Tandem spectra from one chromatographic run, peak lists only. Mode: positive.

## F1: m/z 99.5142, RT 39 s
53.9407 (6), 55.9337 (100), 56.9413 (13), 58.0286 (7), 69.9373 (8), 70.9422 (12), 71.9283 (6), 71.9523 (6), 72.0247 (9), 72.9362 (63), 77.9971 (9), 82.0690 (9), 84.0011 (6), 87.0026 (59), 87.0453 (8), 88.0243 (9), 88.9491 (8), 90.9474 (97), 94.0099 (8), 96.0093 (63), 97.9537 (15)

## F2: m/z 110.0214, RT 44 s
55.9341 (22), 56.9337 (2), 57.9349 (10), 59.9301 (2), 70.9416 (6), 71.9284 (2), 72.9368 (9), 77.9988 (11), 81.9364 (4), 86.0058 (6), 87.0035 (100), 88.0037 (9), 90.9475 (22), 91.9472 (2), 96.0087 (71), 97.0091 (20), 98.0086 (3), 99.0114 (3), 99.9482 (45), 100.9455 (3), 102.9554 (3), 103.9525 (2), 105.0146 (6), 106.0143 (9), 110.0207 (14)

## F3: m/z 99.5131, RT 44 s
55.9340 (100), 57.9347 (21), 59.9279 (7), 72.9374 (58), 77.9973 (22), 81.9385 (33), 84.0025 (12), 87.0037 (74), 88.0228 (8), 90.9479 (35), 94.0161 (10), 95.0104 (7), 96.0099 (54), 97.0113 (8), 97.0272 (7)

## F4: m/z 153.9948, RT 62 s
46.9961 (7), 61.0101 (8), 63.9976 (32), 70.0647 (18), 79.0212 (100), 90.9510 (3), 99.0913 (3), 101.0163 (3), 110.0204 (3), 110.0339 (2), 127.0865 (13), 132.0104 (3), 135.0888 (2), 136.0754 (2), 138.0554 (2), 141.0156 (3)

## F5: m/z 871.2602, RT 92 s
333.0517 (3), 349.0243 (5), 351.0193 (100), 352.0216 (13), 353.0153 (26), 354.0209 (2), 392.0445 (7), 394.0475 (3), 609.1392 (4), 611.1366 (39), 612.1368 (18), 613.1321 (16), 614.1362 (6)

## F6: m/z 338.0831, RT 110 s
70.0630 (7), 120.0805 (12), 130.0666 (10), 141.9977 (6), 144.0096 (7), 166.9675 (5), 167.1165 (5), 169.1315 (7), 181.0055 (6), 185.1277 (6), 186.1324 (5), 197.1301 (17), 199.0206 (11), 209.0014 (8), 245.0236 (10), 253.0645 (26), 254.0680 (5), 261.1231 (23), 269.0623 (6), 269.0828 (9), 271.0750 (50), 272.0744 (10), 287.0711 (10), 294.0883 (9), 297.0526 (23), 315.0623 (100), 316.0692 (11), 338.0801 (19)

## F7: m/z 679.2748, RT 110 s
197.1283 (5), 255.0655 (3), 262.0268 (3), 269.0536 (4), 285.0282 (4), 287.0236 (37), 288.0293 (3), 289.0244 (9), 303.0380 (4), 305.0345 (72), 306.0327 (13), 307.0321 (30), 308.0384 (6), 316.0650 (3), 319.0519 (4), 323.0441 (9), 328.0500 (10), 330.0459 (4), 455.1434 (3), 465.1761 (6), 481.1726 (5), 483.1447 (100), 484.1466 (25), 485.1447 (29), 486.1494 (4), 524.1703 (10), 525.1713 (3), 526.1751 (5)

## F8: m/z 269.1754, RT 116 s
58.0647 (5), 98.0642 (5), 100.9682 (7), 108.0495 (5), 113.0331 (5), 113.9616 (5), 114.0945 (6), 115.0876 (6), 119.0242 (5), 119.9328 (5), 122.0157 (5), 126.9711 (6), 129.0273 (7), 133.0764 (5), 136.0612 (14), 146.0625 (8), 157.9626 (5), 157.9924 (5), 168.0778 (7), 172.0084 (5), 185.0577 (5), 190.0883 (10), 205.0897 (5), 209.1242 (5), 214.9223 (5), 251.1642 (28), 252.1662 (13), 269.1720 (100)

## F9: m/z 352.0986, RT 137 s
70.0638 (8), 99.9459 (8), 113.9634 (9), 123.9843 (14), 136.0747 (8), 139.9811 (8), 140.1416 (9), 141.9940 (6), 153.9942 (7), 172.0076 (8), 176.0081 (7), 181.0040 (10), 195.0192 (12), 209.0004 (8), 211.0184 (8), 211.1434 (43), 224.9939 (10), 227.0125 (9), 229.0226 (6), 245.0213 (8), 267.0850 (11), 285.0911 (41), 286.0940 (11), 299.0694 (8), 311.0677 (50), 329.0792 (100), 330.0796 (19), 342.8687 (7)

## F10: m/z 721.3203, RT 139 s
211.1437 (4), 301.0379 (13), 303.0364 (4), 317.0565 (5), 318.0493 (2), 319.0508 (62), 320.0535 (13), 321.0481 (22), 322.0513 (3), 333.0717 (3), 337.0600 (8), 338.0636 (3), 339.0610 (6), 342.0654 (8), 344.0599 (2), 360.0728 (2), 383.0964 (3), 493.2056 (4), 509.1792 (5), 510.1926 (2), 511.1759 (100), 512.1777 (28), 513.1730 (36), 513.2631 (3), 514.1760 (13), 552.2028 (10), 553.2079 (4), 554.1994 (4)

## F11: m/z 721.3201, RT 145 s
301.0401 (24), 302.0414 (4), 303.0376 (10), 317.0547 (4), 319.0504 (84), 320.0527 (13), 321.0480 (32), 322.0482 (4), 337.0604 (9), 339.0591 (3), 342.0673 (8), 344.0635 (3), 509.1790 (3), 510.1833 (3), 511.1761 (100), 512.1787 (32), 513.1747 (34), 513.2308 (4), 514.1754 (8), 552.2031 (6), 553.2079 (3), 554.1988 (4)

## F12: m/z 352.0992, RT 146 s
70.0659 (7), 141.9947 (11), 154.0705 (10), 172.0075 (12), 181.0065 (8), 185.0027 (7), 187.0192 (6), 193.1349 (8), 198.0119 (6), 199.0152 (6), 208.9999 (13), 209.0402 (10), 211.0167 (13), 211.1430 (16), 224.9944 (6), 227.0088 (8), 229.0291 (10), 245.0198 (7), 267.0821 (16), 284.0896 (5), 285.0900 (64), 286.0887 (9), 311.0681 (33), 312.0724 (6), 327.0847 (6), 329.0795 (100), 330.0835 (11), 332.1367 (6)

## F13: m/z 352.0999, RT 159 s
75.0257 (8), 124.0749 (6), 130.0646 (19), 131.0667 (12), 141.9924 (12), 145.9895 (7), 157.9889 (7), 160.0038 (5), 169.0038 (6), 181.0024 (9), 195.0208 (20), 199.0221 (5), 200.0338 (9), 206.9823 (6), 209.0008 (16), 211.1419 (14), 223.0176 (5), 224.9962 (6), 243.0079 (5), 245.0276 (6), 267.0826 (19), 281.0607 (8), 285.0884 (51), 286.0887 (11), 311.0670 (47), 329.0777 (100), 330.0836 (22), 352.0999 (10)

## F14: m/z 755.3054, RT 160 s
301.0374 (3), 317.0584 (10), 318.0622 (3), 319.0494 (14), 320.0505 (5), 321.0465 (6), 333.0292 (5), 334.0357 (3), 335.0242 (100), 335.0662 (2), 336.0255 (24), 336.0723 (3), 337.0225 (41), 338.0255 (3), 339.0618 (2), 355.0356 (2), 376.0521 (6), 378.0536 (3), 511.1744 (10), 511.2243 (5), 513.1730 (5), 544.1634 (4), 545.1587 (43), 546.1631 (15), 547.1594 (10), 548.1603 (7), 552.1926 (3), 586.1821 (4)

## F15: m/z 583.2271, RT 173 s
220.0052 (7), 233.9858 (10), 248.0001 (6), 254.0238 (7), 256.0397 (6), 262.0177 (8), 265.1543 (9), 286.0764 (6), 288.0660 (7), 291.0777 (6), 301.0627 (26), 302.0691 (17), 303.0778 (18), 304.0865 (26), 305.0880 (7), 317.0604 (9), 319.0736 (82), 320.0778 (25), 321.0879 (34), 335.0864 (7), 336.0763 (10), 337.0842 (100), 338.0898 (26), 339.0871 (6), 360.0993 (17), 507.2181 (7), 565.2080 (44), 566.2105 (13)

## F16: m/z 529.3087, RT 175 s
94.0650 (7), 111.0806 (3), 120.0443 (2), 139.0751 (10), 144.1016 (3), 154.0861 (2), 157.0857 (2), 172.0968 (20), 204.1382 (3), 232.1336 (54), 233.1366 (7), 265.1553 (100), 266.1583 (12)

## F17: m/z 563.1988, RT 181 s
172.0966 (6), 186.1273 (4), 205.9926 (5), 220.0053 (5), 232.1333 (5), 233.9859 (4), 246.0242 (5), 248.0040 (5), 251.9959 (9), 260.0032 (5), 262.0162 (6), 265.1572 (20), 266.1545 (4), 274.0487 (10), 283.0528 (4), 287.1366 (4), 299.0512 (4), 301.0630 (23), 303.1091 (8), 319.0724 (63), 320.0795 (5), 321.0728 (6), 335.0859 (4), 337.0848 (100), 338.0875 (14), 339.0821 (7), 360.0992 (18), 563.1934 (30)

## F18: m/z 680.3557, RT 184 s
94.0654 (5), 172.0965 (30), 232.1325 (32), 233.1348 (6), 265.1545 (100), 266.1601 (8), 267.1565 (3), 284.1300 (7), 285.0957 (5), 285.1432 (3), 303.1027 (20), 304.1044 (9), 305.1484 (4), 307.0866 (3), 307.1101 (4), 321.1130 (42), 322.1156 (12), 339.1216 (6), 344.1284 (14), 413.2190 (4), 416.1985 (24), 416.7016 (16), 417.1587 (4), 417.2029 (8), 418.1880 (4), 567.2504 (58), 568.2531 (21), 569.2485 (4)

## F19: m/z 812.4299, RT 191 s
139.0747 (7), 172.0959 (31), 232.1327 (38), 233.1368 (7), 265.1552 (100), 266.1608 (19), 284.1277 (25), 287.1370 (45), 288.1391 (8), 303.1024 (28), 305.1371 (5), 307.1219 (9), 321.1110 (46), 322.1125 (9), 344.1317 (7), 416.2001 (86), 416.7014 (51), 417.2035 (10), 536.2451 (4), 548.2674 (12), 548.7759 (8), 549.2743 (5), 551.2731 (16), 552.2725 (10), 553.2589 (45), 567.2476 (64), 568.2534 (21), 569.2535 (9)

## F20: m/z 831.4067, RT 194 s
232.1315 (7), 265.1561 (19), 284.1416 (5), 303.1012 (25), 304.0849 (6), 307.1237 (15), 319.0752 (16), 320.0784 (6), 321.1124 (53), 322.1152 (8), 335.0964 (6), 337.0847 (13), 339.1180 (6), 344.1317 (5), 537.2443 (8), 553.2631 (53), 554.2603 (12), 555.2771 (9), 566.2215 (9), 567.2482 (100), 568.2511 (40), 569.2501 (7), 571.2227 (5), 582.2244 (5), 583.2188 (24), 584.2208 (10), 585.2103 (7), 587.2137 (6)

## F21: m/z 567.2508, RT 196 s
94.0642 (9), 139.0753 (10), 172.1001 (14), 173.1001 (7), 204.1379 (7), 232.1330 (48), 233.1378 (14), 265.1552 (100), 266.1576 (19), 267.1573 (13), 271.1408 (46), 272.1451 (15), 278.1041 (17), 287.1383 (18), 301.1517 (43), 302.1517 (6), 303.1077 (65), 303.1561 (9), 304.1120 (18), 305.1034 (7), 307.1255 (7), 319.0697 (16), 321.1115 (56), 322.1173 (11), 337.0871 (8), 338.0857 (12), 344.1299 (7), 567.2468 (49)

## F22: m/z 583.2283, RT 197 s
220.0034 (7), 251.9930 (9), 254.0275 (6), 262.0162 (7), 265.1539 (7), 287.1360 (7), 301.0630 (28), 302.0691 (12), 303.0787 (21), 304.0872 (30), 305.0909 (7), 317.0588 (12), 319.0734 (94), 320.0774 (29), 321.0901 (28), 322.0930 (7), 334.0850 (8), 335.0859 (7), 336.0796 (8), 337.0844 (100), 338.0891 (28), 360.0990 (13), 361.0724 (6), 507.2206 (6), 547.1995 (6), 565.2091 (42), 566.2133 (13), 583.2199 (33)

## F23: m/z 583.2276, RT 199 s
220.0049 (8), 233.9842 (6), 246.0213 (9), 254.0258 (7), 274.0525 (11), 286.0771 (9), 287.1368 (9), 301.0620 (31), 302.0701 (15), 303.0789 (18), 304.0860 (30), 305.0883 (6), 307.1809 (6), 317.0578 (12), 317.0753 (9), 319.0745 (94), 320.0800 (16), 321.0870 (27), 334.0850 (12), 335.0864 (6), 336.0762 (12), 337.0836 (100), 338.0901 (21), 360.0998 (17), 361.0718 (8), 507.2159 (7), 565.2095 (55), 566.2114 (12)

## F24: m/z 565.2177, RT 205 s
154.0849 (4), 172.0977 (8), 221.0115 (4), 232.1333 (14), 233.9864 (7), 246.0198 (4), 251.9965 (4), 260.0033 (4), 261.0370 (4), 262.0149 (4), 265.1549 (37), 269.1205 (4), 278.1058 (6), 287.1354 (7), 301.0638 (15), 301.1495 (4), 303.0699 (4), 303.1080 (16), 317.0602 (5), 317.0791 (5), 319.0731 (65), 320.0802 (13), 321.1118 (18), 335.0826 (8), 337.0837 (100), 338.0876 (17), 339.0883 (8), 360.1006 (13)

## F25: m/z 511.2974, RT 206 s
94.0667 (5), 95.0854 (2), 110.0597 (5), 120.0421 (3), 137.0597 (5), 139.0745 (8), 154.0860 (100), 155.0884 (8), 157.0866 (3), 172.0950 (7), 204.1382 (3), 229.1351 (7), 230.1374 (5), 232.1337 (28), 233.1351 (8), 247.1437 (28), 248.1458 (8), 264.1068 (2), 265.0951 (4), 265.1547 (71), 266.1578 (5)

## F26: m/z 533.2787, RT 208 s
72.0802 (2), 94.0643 (5), 120.0799 (3), 140.0784 (3), 157.0845 (3), 172.0967 (10), 173.1018 (6), 205.1417 (2), 206.1444 (2), 229.1547 (21), 230.1615 (2), 232.1340 (15), 233.1385 (13), 234.1377 (7), 265.1541 (17), 266.1569 (19), 267.1594 (14), 269.1257 (22), 269.1840 (2), 270.1291 (3), 271.1410 (27), 272.1406 (5), 285.1270 (2), 287.1366 (100), 288.1391 (10), 337.0848 (3)

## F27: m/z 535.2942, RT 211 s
271.1414 (100), 272.1438 (15), 273.1484 (2), 287.1370 (20), 288.1404 (3)

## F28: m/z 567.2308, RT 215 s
228.0336 (4), 233.9852 (3), 246.0237 (4), 251.9945 (6), 254.0251 (5), 256.0442 (4), 260.0010 (6), 262.0173 (6), 271.1416 (5), 274.0516 (6), 283.0511 (4), 299.0433 (3), 301.0628 (19), 303.0783 (5), 317.0595 (6), 319.0732 (51), 320.0777 (9), 321.0879 (15), 335.0856 (3), 337.0840 (49), 338.0868 (12), 339.0855 (6), 360.1020 (5), 363.0862 (6), 456.1602 (5), 549.2180 (4), 565.2321 (6), 567.2262 (100)

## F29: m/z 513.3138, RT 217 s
94.0645 (5), 111.0803 (5), 128.1068 (8), 138.0911 (5), 139.0749 (18), 156.1017 (36), 157.1054 (3), 172.0961 (3), 174.1118 (3), 204.1391 (3), 232.1326 (44), 233.1361 (7), 249.1595 (100), 250.1631 (14), 265.1544 (7)

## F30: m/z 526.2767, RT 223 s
70.0651 (3), 83.0849 (4), 94.0662 (6), 111.0832 (3), 120.0453 (4), 126.0918 (2), 136.0758 (3), 139.0748 (14), 144.0991 (5), 154.0848 (3), 157.0874 (3), 172.0971 (28), 204.1382 (3), 229.1540 (5), 232.1328 (63), 233.1363 (3), 265.1543 (100), 266.1584 (4), 271.1398 (3), 361.1854 (2), 371.1666 (2)

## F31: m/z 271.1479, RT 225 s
79.0212 (66), 91.0566 (45), 95.0907 (50), 120.0441 (48), 132.1023 (68), 135.1174 (43), 152.9658 (56), 153.0687 (50), 153.1086 (45), 157.0957 (67), 170.0866 (46), 171.0608 (45), 172.0073 (81), 175.1123 (51), 180.0803 (76), 182.0958 (62), 191.1507 (45), 194.9896 (44), 207.1640 (41), 225.0714 (79), 225.1052 (73), 225.1281 (76), 228.1054 (99), 233.1598 (50), 251.1720 (50), 252.0804 (57), 253.0963 (68), 269.1882 (100)

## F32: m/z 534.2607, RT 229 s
186.1267 (2), 229.1549 (4), 265.1554 (5), 270.1107 (39), 271.1144 (7), 271.1417 (93), 272.1432 (12), 287.1361 (100), 288.0880 (4), 288.1399 (14), 289.1425 (2), 307.1221 (4), 309.1223 (4), 319.0695 (3), 337.0877 (2)

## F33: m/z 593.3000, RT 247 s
107.0828 (2), 130.0674 (4), 215.0034 (2), 232.1351 (4), 265.1564 (10), 266.1578 (2), 269.1254 (19), 270.1254 (4), 286.0686 (2), 287.1370 (34), 288.1364 (8), 310.1196 (2), 319.0784 (3), 327.1390 (3), 329.1466 (100), 330.1486 (16), 331.1605 (7), 334.1516 (5), 335.1164 (6), 335.1580 (3), 336.1208 (2), 337.0851 (2), 341.0612 (7)

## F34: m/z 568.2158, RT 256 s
200.0385 (5), 220.0034 (7), 224.0027 (5), 232.1342 (10), 233.9843 (7), 251.9936 (7), 254.0267 (5), 256.0420 (5), 262.0171 (5), 265.1561 (7), 272.1229 (7), 274.0508 (5), 299.0474 (8), 301.0634 (27), 302.0657 (8), 302.1115 (8), 319.0742 (71), 320.0760 (13), 321.0724 (14), 322.0753 (11), 336.0928 (7), 337.0836 (100), 338.0841 (22), 360.1001 (18), 550.1983 (19), 551.1977 (6), 566.2194 (5), 568.2109 (75)

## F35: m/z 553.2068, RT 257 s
222.0227 (4), 232.1348 (10), 235.9979 (3), 236.0349 (4), 242.0842 (3), 248.0358 (4), 250.1407 (5), 258.0585 (4), 260.0724 (7), 272.1264 (4), 276.0664 (5), 282.1304 (3), 287.1359 (100), 288.1386 (14), 289.1147 (4), 303.1065 (5), 304.0630 (10), 305.1724 (6), 307.1257 (6), 307.1675 (5), 321.1144 (4), 322.0731 (29), 323.0782 (7), 324.0796 (3), 344.1230 (4), 345.0885 (6), 551.2020 (4), 551.2717 (4)

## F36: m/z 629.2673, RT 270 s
157.0493 (8), 190.0860 (3), 212.1044 (14), 214.0850 (3), 227.1306 (3), 232.1324 (5), 233.1408 (3), 257.0493 (3), 265.1507 (7), 269.1242 (6), 286.1299 (29), 287.1376 (52), 288.1397 (5), 319.0708 (3), 335.1119 (4), 337.0865 (4), 364.1355 (3), 365.1142 (100), 365.1950 (4), 366.1159 (26), 366.1453 (4), 367.1181 (12), 452.9623 (3), 477.0064 (3), 530.4821 (3), 549.9414 (3), 627.1577 (3), 629.2662 (4)

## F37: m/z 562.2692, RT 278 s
86.0958 (7), 125.0708 (12), 132.0456 (7), 144.1018 (6), 145.0744 (11), 146.0620 (17), 147.0618 (8), 154.0741 (50), 173.0703 (14), 183.0552 (5), 209.1011 (5), 232.1335 (12), 236.1238 (5), 252.1129 (16), 265.1537 (17), 279.1726 (5), 280.9985 (5), 281.1169 (11), 287.1345 (10), 298.1185 (100), 299.1217 (35), 300.1289 (7), 337.0809 (7), 346.1353 (8), 354.0475 (5), 381.0554 (5), 547.1817 (6), 562.2659 (6)

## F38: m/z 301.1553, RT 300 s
73.0281 (55), 81.0692 (92), 91.0566 (54), 98.0343 (49), 102.0938 (49), 113.0317 (58), 117.0737 (45), 128.1457 (48), 133.1037 (49), 136.1131 (49), 142.0759 (58), 155.0603 (59), 157.0918 (48), 165.9779 (46), 180.0772 (48), 180.9641 (52), 187.0854 (56), 194.0687 (59), 218.0321 (59), 233.0969 (46), 236.0050 (46), 246.0036 (55), 252.0680 (46), 254.1160 (100), 255.0329 (46), 273.0137 (48), 273.0710 (48), 275.1116 (63)

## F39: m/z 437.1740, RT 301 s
84.0897 (13), 94.0638 (23), 95.0489 (11), 115.0881 (14), 120.0446 (21), 120.0795 (27), 125.1029 (12), 127.0386 (12), 129.0562 (13), 130.0680 (21), 135.0822 (19), 159.0807 (17), 166.0880 (11), 186.1242 (16), 188.0113 (12), 207.9421 (11), 216.0657 (12), 232.1299 (30), 265.1546 (12), 266.1426 (12), 269.1242 (19), 292.1766 (13), 309.6614 (13), 320.0759 (12), 323.0572 (13), 340.1071 (12), 347.1362 (13), 437.1695 (100)

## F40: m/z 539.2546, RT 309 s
93.0704 (7), 107.0885 (6), 130.0630 (4), 145.1037 (6), 148.0736 (8), 169.0987 (5), 172.0965 (7), 195.0757 (4), 212.1527 (5), 228.1051 (5), 230.1200 (4), 232.0998 (4), 232.1324 (100), 233.1370 (16), 247.1410 (8), 249.1613 (6), 252.0854 (5), 253.1304 (9), 259.0356 (4), 265.1524 (37), 287.1356 (46), 288.1335 (10), 301.1499 (11), 307.1896 (6), 308.1192 (6), 355.0963 (4), 363.1010 (4), 446.1954 (8)

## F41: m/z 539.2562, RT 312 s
94.0651 (20), 111.0801 (8), 120.0451 (9), 132.0798 (8), 134.0610 (7), 139.0764 (9), 144.0467 (7), 161.0961 (7), 172.0975 (13), 204.1351 (8), 232.1332 (100), 233.1380 (23), 247.0948 (7), 249.1219 (8), 265.1556 (25), 266.1585 (8), 269.1678 (12), 279.1616 (7), 280.1415 (7), 287.1369 (52), 288.0839 (8), 299.0422 (10), 308.1233 (15), 387.8760 (7), 390.1743 (7), 446.1931 (8), 487.2341 (7), 493.1803 (7)

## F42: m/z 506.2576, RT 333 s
86.0978 (5), 120.0802 (6), 150.1025 (5), 170.0616 (5), 188.0179 (5), 204.0294 (100), 205.0336 (24), 206.0462 (14), 222.0393 (11), 231.0421 (5), 232.1337 (12), 239.0297 (5), 249.1624 (6), 265.1567 (9), 287.1411 (5), 292.1073 (8), 298.0702 (12), 321.1154 (9), 346.0222 (5), 350.1842 (6), 356.1831 (5), 374.8687 (5), 398.2383 (6), 430.2266 (6), 450.0015 (5), 466.2144 (17), 497.1303 (4), 506.2537 (87)

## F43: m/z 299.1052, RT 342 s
91.0566 (13), 105.0715 (17), 123.1183 (13), 130.0670 (15), 140.0504 (33), 145.9901 (16), 155.0636 (21), 156.0618 (20), 167.0592 (100), 168.0645 (19), 181.0154 (13), 183.0554 (19), 185.0714 (19), 192.0094 (14), 198.0562 (19), 211.0495 (25), 226.9593 (14), 229.0618 (16), 233.8961 (19), 241.0615 (13), 242.0559 (15), 251.0801 (80), 257.2480 (35), 267.0781 (79), 268.0839 (46), 275.2550 (19), 292.8199 (14), 299.1008 (28)

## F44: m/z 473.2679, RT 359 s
88.0377 (15), 94.0629 (30), 107.0855 (17), 181.0997 (23), 189.1631 (25), 192.0994 (15), 195.1044 (15), 195.1356 (15), 211.1457 (18), 218.0835 (18), 228.0652 (20), 230.0780 (20), 232.1310 (17), 254.0046 (23), 261.0733 (16), 264.0983 (16), 268.1951 (15), 269.1261 (100), 287.1342 (46), 300.0930 (15), 318.1413 (15), 386.2335 (40), 387.2310 (27), 441.2433 (32), 452.1471 (19), 454.2675 (28), 461.2117 (22), 471.2564 (32)

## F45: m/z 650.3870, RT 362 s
94.0650 (5), 139.0747 (9), 154.0842 (3), 157.0836 (2), 172.0962 (17), 173.1014 (2), 190.1083 (2), 232.1330 (44), 233.1358 (10), 264.1604 (4), 265.1545 (100), 266.1583 (17), 267.1584 (3), 386.2321 (32), 387.2353 (8)

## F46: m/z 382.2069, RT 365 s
56.9648 (11), 80.0479 (8), 94.0294 (11), 96.0441 (15), 140.9994 (8), 146.0622 (8), 148.0384 (9), 150.0548 (14), 173.1314 (8), 176.0353 (69), 177.0371 (18), 178.0486 (21), 179.0566 (23), 186.0969 (9), 196.0790 (9), 205.0069 (8), 206.1662 (19), 207.1728 (8), 229.0502 (10), 232.1270 (11), 252.0755 (11), 253.1296 (8), 265.0538 (8), 265.1580 (13), 319.0534 (11), 325.1893 (8), 361.7208 (8), 382.2024 (100)

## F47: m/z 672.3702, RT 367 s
269.1251 (2), 286.1422 (6), 287.1371 (100), 288.1403 (13), 289.0961 (3), 289.1751 (3), 306.1382 (2), 321.1130 (2), 384.2142 (2), 386.2305 (15), 387.2369 (2)

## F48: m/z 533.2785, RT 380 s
243.1476 (14), 269.1272 (4), 287.1364 (100), 288.1403 (19), 533.2715 (13)

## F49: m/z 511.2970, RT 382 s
83.0843 (4), 93.0693 (4), 94.0646 (22), 110.0950 (4), 111.0800 (6), 120.0440 (13), 126.0908 (3), 128.1066 (7), 139.0746 (9), 154.0860 (8), 172.0969 (7), 186.1259 (2), 204.1381 (10), 214.1217 (2), 221.1645 (30), 222.1673 (5), 232.1332 (100), 233.1361 (13), 247.1436 (22), 248.1488 (3), 265.1539 (45), 266.1560 (6), 280.1659 (12), 418.2314 (8), 511.2904 (9)

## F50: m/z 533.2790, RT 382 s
243.1459 (14), 269.1259 (6), 287.1368 (100), 288.1397 (13), 533.2718 (14)

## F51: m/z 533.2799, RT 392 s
243.1458 (11), 269.1247 (5), 272.1297 (3), 287.1366 (100), 288.1412 (12)

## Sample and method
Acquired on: Xevo G2 Q-Tof
Sample: treatment: SAHA (HDAC inhibitor); run type: medium control
Study: Stachybotrys at
Keywords: spirolactans
